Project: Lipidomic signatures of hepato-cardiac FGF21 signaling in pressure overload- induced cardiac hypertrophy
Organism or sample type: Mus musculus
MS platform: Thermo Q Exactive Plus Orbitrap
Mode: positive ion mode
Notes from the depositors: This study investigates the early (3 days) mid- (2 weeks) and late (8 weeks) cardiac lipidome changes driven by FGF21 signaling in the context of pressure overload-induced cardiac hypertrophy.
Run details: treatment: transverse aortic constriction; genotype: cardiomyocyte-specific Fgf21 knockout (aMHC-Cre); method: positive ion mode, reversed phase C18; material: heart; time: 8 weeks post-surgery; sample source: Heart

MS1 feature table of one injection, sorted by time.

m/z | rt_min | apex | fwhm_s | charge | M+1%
199.1524 | 7.96 | 1.1e6 | 33 | - | -
222.1681 | 7.96 | 6.9e5 | 33 | - | -
298.2488 | 7.96 | 5.6e5 | 31 | - | -
289.2022 | 7.96 | 4.1e5 | 27 | - | -
275.2118 | 7.96 | 3.9e5 | 23 | - | -
234.1966 | 7.99 | 9.0e5 | 31 | - | -
154.1421 | 7.99 | 4.5e5 | 15 | - | -
253.2386 | 7.99 | 4.1e5 | 15 | - | -
279.1703 | 7.99 | 3.8e5 | 16 | - | -
309.2284 | 7.99 | 3.6e5 | 21 | - | -
275.2230 | 8.02 | 1.3e6 | 29 | - | -
987.7502 | 8.02 | 5.9e5 | 10 | - | -
840.5775 | 8.02 | 5.5e5 | 8 | - | -
261.1234 | 8.02 | 5.3e5 | 29 | - | -
291.2066 | 8.02 | 4.2e5 | 19 | - | -
880.6204 | 8.02 | 4.2e5 | 25 | - | -
183.1574 | 8.02 | 4.2e5 | 27 | - | -
178.0864 | 8.02 | 4.0e5 | 33 | - | -
822.6018 | 8.05 | 9.6e5 | 11 | - | -
179.1374 | 8.05 | 6.4e5 | 19 | - | -
207.1130 | 8.05 | 5.7e5 | 29 | - | -
981.7401 | 8.05 | 5.2e5 | 11 | - | -
152.1435 | 8.05 | 4.6e5 | 31 | - | -
294.2652 | 8.05 | 4.4e5 | 29 | - | -
253.2104 | 8.05 | 4.1e5 | 10 | - | -
798.6008 | 8.08 | 1.1e6 | 14 | 1 | 48
1012.7450 | 8.08 | 6.2e5 | 8 | - | -
780.5900 | 8.08 | 6.1e5 | 8 | - | -
262.2003 | 8.08 | 4.5e5 | 27 | - | -
170.1371 | 8.08 | 4.1e5 | 11 | - | -
862.6325 | 8.08 | 3.8e5 | 10 | - | -
242.1944 | 8.15 | 6.5e5 | 31 | - | -
162.1122 | 8.15 | 5.6e5 | 52 | - | -
218.1542 | 8.15 | 4.6e5 | 31 | - | -
520.5094 | 8.18 | 1.1e6 | 8 | - | -
685.6247 | 8.21 | 5.4e5 | 24 | - | -
795.6092 | 8.21 | 5.0e5 | 10 | - | -
1031.7555 | 8.21 | 4.1e5 | 12 | - | -
815.5377 | 8.21 | 3.8e5 | 12 | - | -
819.6070 | 8.25 | 5.7e5 | 8 | - | -
